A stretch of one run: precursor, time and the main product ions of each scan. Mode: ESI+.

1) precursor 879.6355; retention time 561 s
113.0322|91 115.0737|75 117.0931|80 118.0987|82 130.0983|52 147.1034|69 175.1167|74 175.1310|110 191.1416|64 231.1610|58 233.1534|116 277.1778|223 278.1877|95 505.3324|44 537.3785|56 549.3539|48 691.9764|43 875.5298|45 875.6801|82 876.6866|59 877.5115|194 877.6789|56 879.6403|999

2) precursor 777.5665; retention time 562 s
115.0777|33 117.0892|50 131.0697|47 149.1296|35 173.1161|34 175.0941|28 175.1311|29 200.1617|42 205.1418|28 205.7982|30 216.1390|46 219.1251|54 233.1746|32 301.0899|40 307.1747|40 308.1748|30 309.2403|75 311.2579|138 313.2740|39 351.2053|45 373.1916|31 421.2516|38 437.3159|29 445.3059|31 465.3515|87 495.2978|38 497.3141|31 567.3163|29 611.4705|50 637.2784|32 710.4549|29 737.4742|28 773.5248|33 773.6180|39 775.5319|38 777.5686|999

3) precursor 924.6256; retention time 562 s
115.0754|16 133.0870|13 156.1369|15 160.0782|18 175.1296|14 216.1414|999 217.1440|121 218.1387|54 219.1445|12 233.1857|15 263.1889|13 363.2539|17 384.2572|10 433.2752|11 511.3657|11 561.3630|10 563.3661|12 568.4324|12 585.4445|34 713.4446|11 855.5704|11 920.5052|10 920.6301|11 921.5499|12 922.6229|11 924.6285|96

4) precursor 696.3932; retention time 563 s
141.0562|23 173.0605|41 173.1169|31 206.1036|24 208.1032|22 219.1626|18 221.1213|32 228.1478|45 243.1137|25 243.1525|30 273.1386|24 273.1747|23 315.1931|26 323.1581|19 353.3000|39 359.2188|37 363.2478|29 379.1823|28 387.2485|18 393.1897|20 405.2619|21 431.2736|38 437.2889|26 491.2978|999 492.1237|20 492.2978|258 493.3077|47 505.3339|20 517.2585|31 523.2748|39 525.2538|21 692.4655|38 693.4139|38 693.4743|70 694.4797|23 696.3928|622

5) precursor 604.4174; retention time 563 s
141.0526|24 151.1374|16 175.0987|25 202.1657|17 264.2682|19 276.2696|34 294.2859|21 375.2408|15 397.2959|25 398.2950|18 431.2692|40 567.3940|24 570.5254|22 588.5327|44 601.4619|22 602.4140|20 602.4661|36 604.4187|999

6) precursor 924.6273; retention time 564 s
115.0735|39 117.0912|67 135.0781|67 161.1140|58 171.1122|65 175.1316|51 205.1458|92 216.1415|999 217.1442|175 219.1594|68 291.2192|40 316.2104|35 324.2130|39 327.1990|43 363.2477|76 364.2546|46 373.2308|54 511.3722|52 582.3793|43 585.4547|123 665.4352|76 695.4495|83 739.4525|65 767.5076|54 781.5361|43 825.5733|43 920.5525|43 921.5450|64 922.0101|45 922.5166|39 922.6393|40

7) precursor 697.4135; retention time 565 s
127.0376|28 173.0800|43 173.1191|47 175.1322|32 179.1142|33 199.1385|29 229.1096|28 234.1719|29 237.1591|30 243.1176|62 245.1186|49 251.1333|27 287.1543|34 299.1429|36 343.2310|40 359.2226|68 363.2554|43 393.1860|55 397.2885|49 446.2939|37 491.2972|999 492.3015|229 493.3013|57 523.2717|61 563.3691|45 693.4640|31 694.4719|53 695.5077|64

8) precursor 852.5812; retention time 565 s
103.0762|39 115.0768|38 117.0913|62 143.1045|58 161.1177|36 162.1172|57 173.1161|69 175.1326|113 187.0320|52 215.1414|36 229.1419|59 231.1565|53 233.1532|999 234.1566|236 235.1608|35 237.1566|39 277.1800|127 278.1837|75 290.1972|35 291.2151|36 321.2330|42 331.1915|49 393.2851|46 491.3128|50 665.4368|34 709.4683|77 723.4833|42 737.4960|43 839.5669|43 849.5402|44 850.5324|49 850.6194|42 852.5817|324

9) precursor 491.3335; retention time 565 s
165.0510|162 177.0896|164 188.1074|173 210.1187|285 315.7322|100 343.3215|113 377.2126|277 447.3751|291 484.3449|100 488.4488|116 489.3267|135 489.3974|286 491.3354|999

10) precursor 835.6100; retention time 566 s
155.1089|41 173.1174|74 175.1342|96 187.1418|47 201.1549|46 219.1582|89 231.1575|60 233.1523|56 237.1576|43 243.1542|47 255.1815|41 277.1807|159 346.7249|77 390.2510|60 393.2841|41 449.2768|46 467.3288|57 491.3264|80 497.3017|87 563.3737|56 593.3963|62 635.4783|45 709.4621|47 737.5081|96 831.5265|104 831.6548|55 832.5302|116 832.6677|92 833.5018|299 835.6119|999

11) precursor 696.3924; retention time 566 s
117.0949|37 173.1227|39 175.1340|46 233.1713|39 244.1663|30 266.1677|32 363.2570|92 371.2126|29 393.1877|37 394.1986|29 397.2959|78 406.2590|64 423.3571|32 491.2974|999 491.3660|67 492.2993|318 492.3921|34 493.2996|66 523.2703|58 677.4573|37 692.4657|87 693.4168|34 693.4648|83 694.4802|70 696.3911|540

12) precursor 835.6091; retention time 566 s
115.0743|116 117.0896|71 145.0985|51 157.1028|45 161.1178|65 171.1146|43 183.9618|79 216.1467|47 219.1528|44 243.1555|68 277.1780|110 315.1774|42 495.5686|44 497.3022|41 498.3007|46 505.3320|70 593.3940|88 607.4080|74 621.4190|54 651.4195|42 723.4835|52 807.5524|43 831.5267|107 831.6399|97 832.5177|107 833.5048|396 833.6204|65 833.6615|85 835.6086|999

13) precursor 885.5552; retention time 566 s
155.1127|43 157.1179|33 173.1201|59 175.1333|38 216.1405|590 217.1431|288 218.1391|236 219.1367|40 228.1499|44 277.1676|27 295.1903|29 315.1796|26 389.2379|39 393.2767|36 394.2867|27 424.2775|25 433.2814|64 468.8058|46 519.3513|49 549.3662|25 563.3812|46 573.3619|38 669.4137|140 670.4252|42 695.4302|124 696.4378|76 697.4457|42 767.5267|49 824.5703|34 825.5546|31 881.5953|210 882.5351|27 882.5988|109 883.5459|44 883.5906|63 885.5554|999

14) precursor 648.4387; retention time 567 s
115.0813|49 131.0747|57 141.0546|44 156.1393|73 172.1141|88 175.0953|82 206.1010|179 208.1049|67 243.1576|51 363.2627|46 364.2618|46 431.2737|78 447.2711|511 547.3475|48 595.1881|59 627.2203|55 645.2276|147 645.4124|60 645.4897|999 646.2311|191 646.4943|632 648.4427|516

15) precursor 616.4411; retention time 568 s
95.0847|59 111.1193|54 121.1001|122 139.1105|67 141.0557|400 149.0992|41 158.1198|37 203.1295|56 239.2343|51 241.1429|668 242.1463|105 313.2744|40 325.1665|467 326.1646|91 327.1694|34 343.1752|999 344.1770|177 345.1792|65 397.2955|764 398.2968|297 485.3589|34 497.3784|241 499.3843|79 527.3666|34 581.4069|585 582.4082|169 582.5354|68 595.3650|36 599.4252|53 600.5349|78 613.4027|52 613.4471|74 613.4830|46 614.4529|52 614.4999|106 616.4428|72

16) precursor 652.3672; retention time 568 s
158.9958|62 184.0735|33 214.0825|41 217.0401|34 229.1502|33 259.0506|40 315.1428|56 343.2268|33 361.2343|35 417.1145|34 447.2708|999 448.2740|380 449.2787|73 479.2454|35 563.3789|46 634.5903|38 648.4407|73 649.4454|48 650.4354|38 652.3661|796

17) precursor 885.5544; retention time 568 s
117.0888|83 143.1083|146 147.0977|74 161.1218|131 162.0784|80 165.1267|75 173.1178|109 175.1345|160 205.1456|87 216.1421|541 217.1438|502 218.1399|296 219.1553|148 223.1366|115 233.1693|169 263.1847|106 277.1978|94 317.2140|73 433.2688|74 505.3424|94 549.2355|81 563.3764|109 566.3695|139 611.2435|127 665.4460|73 669.4114|145 695.4319|130 696.4350|80 705.4751|81 723.4687|83 762.5478|90 781.5186|77 881.5952|76 882.5801|146 883.5925|118 885.5529|999

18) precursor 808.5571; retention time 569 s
115.0784|24 116.0491|23 129.0762|15 137.1038|31 159.1154|15 161.1187|26 184.0715|38 217.1212|29 219.1679|17 233.1532|999 234.1568|177 271.1956|26 277.1793|199 278.1824|44 279.1873|17 309.2292|17 310.2452|26 311.2602|55 313.2722|46 375.2494|25 493.2716|17 497.3107|15 609.4479|15 611.4664|18 630.4650|18 747.4579|34 805.5135|33 806.4964|38 806.6132|23 808.5597|354

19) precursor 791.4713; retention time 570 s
97.0277|11 107.0845|16 119.0856|14 121.1042|17 127.0384|10 131.0871|14 133.1021|33 134.1045|10 137.0950|10 145.1002|21 147.1156|12 149.0942|10 161.1311|19 169.0972|11 175.1336|13 187.1470|9 213.1649|13 231.1725|11 243.0846|19 277.1801|12 305.2125|50 306.2148|35 307.2191|16 313.2733|12 359.2563|12 360.2652|12 489.2461|315 490.2517|87 491.2531|12 543.2911|117 544.2966|50 545.2996|15 608.4400|10 609.4485|16 789.4835|17 791.4709|999

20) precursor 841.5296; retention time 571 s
117.0905|20 145.0996|35 161.1172|18 216.1409|463 217.1445|233 217.1886|17 218.1387|204 219.1413|65 231.1581|33 233.1752|25 277.2163|23 288.1939|18 309.2819|27 348.2424|20 431.2797|19 491.3247|20 563.3573|21 607.4112|29 625.3923|118 626.3950|51 627.3893|21 651.4067|258 652.4083|68 653.4191|41 654.4133|25 665.4487|31 709.4752|28 767.5056|21 781.5303|19 821.5056|26 837.4869|19 837.5771|57 838.5743|48 839.5107|24 839.5771|24 841.5293|999

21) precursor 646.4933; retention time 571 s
95.0898|46 141.0502|41 195.1236|42 200.1618|119 206.1017|77 314.2808|39 363.2525|56 453.3087|60 485.3110|37 643.3950|48 643.4843|45 644.2318|53 646.4935|999

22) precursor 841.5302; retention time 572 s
117.0900|63 147.0808|32 161.1180|39 173.1163|51 175.1323|36 179.1183|24 201.1469|33 216.1410|341 217.1444|165 218.1384|187 219.1428|36 226.1658|28 259.1838|23 278.2155|24 310.2731|35 343.2066|34 397.2721|26 479.3304|23 491.3182|26 563.3774|33 607.4031|47 625.3928|205 626.3910|86 651.4082|216 652.4069|106 653.4111|30 765.0003|30 781.5256|24 782.5436|32 836.5743|24 837.5635|78 838.5838|35 839.4465|23 839.5084|44 839.5800|32 841.5287|999

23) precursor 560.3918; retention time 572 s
135.1186|44 149.1298|44 151.1310|76 181.0572|57 310.1988|62 448.2593|43 492.9983|65 540.4158|52 557.4454|91 558.4333|53 560.3920|999

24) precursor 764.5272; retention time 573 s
103.0742|18 105.0686|37 115.0745|19 149.0936|27 173.1227|36 184.1060|20 185.7892|27 193.1144|20 233.1536|999 234.1560|172 235.1588|35 237.2194|31 277.1780|160 278.1891|36 285.1613|26 295.1970|23 305.3143|22 397.2961|26 475.3043|24 491.3335|19 495.2886|44 497.3021|24 505.2531|18 505.3466|29 509.2661|31 563.3796|21 591.8987|19 621.4186|33 737.5120|53 747.5011|30 761.4871|40 762.4818|34 764.5246|233

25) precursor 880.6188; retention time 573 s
97.0630|57 115.0762|52 117.0908|56 121.0609|44 147.0847|35 163.1109|58 164.1165|44 165.0892|42 173.1140|38 175.1048|49 179.1162|38 195.1447|34 203.1411|55 216.1416|999 217.1466|158 218.1424|42 219.1726|380 220.1792|85 231.1396|47 233.1548|76 233.1858|92 249.1469|175 250.1540|38 263.1809|57 277.2183|190 305.2149|78 488.3155|33 607.3885|49 695.4401|53 709.4640|36 825.5651|39 876.6454|54 877.5833|48 878.5322|41 878.5885|41 880.6294|662

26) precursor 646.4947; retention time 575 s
233.1784|57 369.2615|58 387.1359|50 625.2106|69 627.4607|57 643.4296|55 643.4786|92 644.2371|61 646.4920|999

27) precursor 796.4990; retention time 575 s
117.0918|29 121.0971|25 161.1220|25 173.1185|29 205.1536|21 216.1409|363 217.1442|228 218.1385|144 219.1378|31 233.1745|31 237.1510|22 277.2062|27 309.2857|21 311.2101|39 313.2773|34 325.2137|22 397.2888|21 401.0398|33 401.2468|28 490.2460|42 549.3482|21 563.3720|28 607.3808|42 608.3817|22 621.4101|23 665.4438|38 666.4630|24 737.5052|26 782.5216|26 792.4710|86 792.5722|88 793.4781|84 793.5587|121 794.4745|93 794.5460|83 796.5007|999

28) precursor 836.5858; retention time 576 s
115.0757|50 117.0917|34 121.0646|62 131.0721|42 133.0854|38 147.0816|37 159.1395|33 163.1105|138 165.0901|54 186.1229|34 193.0852|168 203.1438|56 208.1320|34 209.1154|39 216.1417|999 217.1447|111 219.1026|40 219.1741|965 220.1764|145 232.1375|34 232.1680|52 233.1880|119 237.1073|34 249.1482|260 250.1534|75 273.1516|37 277.2150|102 278.2192|52 305.2121|240 306.2153|37 309.2789|50 402.2665|39 607.3998|38 737.5003|48 833.5093|85 836.5888|712

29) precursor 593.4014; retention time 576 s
187.1082|63 219.9205|51 254.0968|106 262.2532|50 271.2572|94 317.1717|62 337.1542|98 345.2515|45 355.1772|40 555.4183|49 575.5306|47 576.5360|112 591.5036|81 593.4011|999

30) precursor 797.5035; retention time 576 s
97.0687|46 113.0576|94 145.1006|74 157.0986|58 157.1222|67 161.1164|61 173.1189|116 175.1284|95 184.0731|51 216.1405|342 217.1455|129 218.1383|200 219.1362|90 230.1452|66 233.1743|59 309.2713|88 313.2777|65 353.2592|70 416.3040|46 433.2830|63 549.3597|72 581.3654|287 582.3718|73 607.3797|253 608.3875|85 609.3868|44 621.4160|45 637.4862|73 665.4384|51 679.4624|51 710.4616|44 793.5754|96 794.4879|55 794.5831|55 795.5044|97 797.5042|999

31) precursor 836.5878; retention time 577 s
117.0918|31 121.0651|68 133.0854|37 149.0928|36 163.1118|128 164.1158|39 165.0912|49 174.1095|32 175.0742|41 175.1370|37 183.0974|33 193.0856|86 203.1427|33 205.1223|41 216.1406|798 217.1413|111 218.1403|71 219.1004|35 219.1746|999 220.1769|233 231.1377|43 232.1385|37 233.1885|163 234.1930|48 249.1483|282 250.1504|43 277.2162|141 278.2188|39 305.2113|297 306.2130|49 549.3628|34 665.4412|43 832.5196|44 833.4999|42 833.5318|58 836.5931|706

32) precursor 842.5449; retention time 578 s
103.0737|46 115.0738|58 117.0906|100 161.1169|38 173.1210|36 218.1364|39 219.1737|88 220.1788|74 221.1857|51 233.1747|48 277.2074|52 309.2264|48 309.2792|132 433.2774|63 483.2859|37 517.2632|48 549.3511|84 552.2597|45 569.3870|62 585.4279|43 607.3970|55 621.4098|72 625.4056|51 651.4050|91 652.4189|54 663.4313|55 670.4407|42 723.4850|39 797.5261|42 826.5456|41 838.5844|73 839.5300|62 839.5854|42 840.5236|416 840.6705|69 842.5446|999

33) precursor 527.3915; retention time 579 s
524.3640|41 524.6069|28 525.3535|33 527.3912|999

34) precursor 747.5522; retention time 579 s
147.0777|10 160.0795|20 172.1148|11 216.1420|999 217.1447|158 218.1399|27 239.1759|11 277.2135|13 313.2722|14 587.4628|15 589.4825|13 730.4910|14 743.5088|29 744.5015|20 745.5045|20 747.5538|149

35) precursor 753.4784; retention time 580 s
101.0569|14 216.1415|206 217.1453|89 218.1379|160 219.1428|32 233.1796|23 301.2146|16 537.3389|383 538.3433|152 539.3494|32 563.3558|415 564.3578|136 565.3615|37 587.4636|22 589.4882|24 590.4752|14 749.5195|17 750.5254|15 751.5367|18 753.4773|999

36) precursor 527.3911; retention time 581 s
211.0476|114 510.4194|72 524.3639|138 524.5894|129 524.8578|73 525.4129|61 527.3924|999

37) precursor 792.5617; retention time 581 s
121.0616|45 133.0871|69 139.1119|45 147.0792|46 149.1001|44 163.1108|207 165.0907|64 173.1160|60 175.0716|51 175.1315|75 184.0726|58 193.0845|108 203.1454|45 216.1409|557 217.1459|96 219.1012|43 219.1744|999 220.1774|183 233.1896|145 234.1945|44 243.1583|54 249.1491|389 250.1533|48 263.1444|43 277.2141|70 305.2113|174 306.2136|57 313.2690|54 489.2439|287 490.2436|60 491.2596|61 543.2939|71 544.2935|52 789.5103|196 790.5173|141 792.5649|594

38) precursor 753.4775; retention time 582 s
95.0868|20 107.0859|17 113.0632|13 121.0647|16 133.1017|17 159.1180|18 173.1165|32 175.1295|17 216.1429|144 217.1441|118 218.1398|116 219.1426|63 309.2827|15 311.2559|18 345.1563|14 388.2357|14 475.2982|17 497.2984|17 537.3396|378 537.4158|22 538.3452|126 539.3457|43 563.3565|447 564.3592|128 565.3592|23 587.4750|17 588.4627|17 589.4741|21 692.4677|32 723.4931|20 749.5147|21 750.5197|52 751.4662|16 751.5372|31 751.6581|13 753.4767|999

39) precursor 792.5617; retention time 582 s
115.0738|76 117.0911|71 147.0798|81 160.0779|72 163.1114|146 165.0902|74 175.0813|114 184.0733|66 193.0825|79 213.1648|69 216.1414|613 216.1740|63 217.1486|102 219.1741|805 220.1779|141 233.1559|67 233.1867|121 247.2065|68 249.1443|146 305.2126|105 306.2227|72 311.2591|111 313.2077|66 326.2480|74 360.2650|61 363.2556|72 373.2320|72 449.3129|81 489.2464|225 490.2441|138 495.2861|60 497.3080|135 543.2911|144 789.5093|292 790.5105|249 792.5702|999

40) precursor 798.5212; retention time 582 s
117.0906|141 133.0820|118 157.1046|175 161.1153|159 173.1177|129 184.0731|148 202.1308|157 219.1672|120 231.1626|123 277.1801|154 277.2101|160 302.2063|186 309.2413|116 313.2750|407 315.1970|145 319.2252|183 335.2559|118 355.2328|142 389.2476|139 407.2997|121 453.2863|123 493.3445|114 505.3349|191 549.3522|118 563.3706|170 588.4668|136 603.4590|129 627.4073|225 781.5262|165 794.4666|215 794.5023|210 794.5632|127 795.5098|154 796.4968|301 796.6154|130 798.5199|999

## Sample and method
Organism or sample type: Cyanobacteria
Mass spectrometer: maXis
Study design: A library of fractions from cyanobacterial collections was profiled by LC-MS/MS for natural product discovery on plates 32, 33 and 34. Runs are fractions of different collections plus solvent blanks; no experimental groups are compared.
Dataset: Cyanobacteria Plate 32 33 34
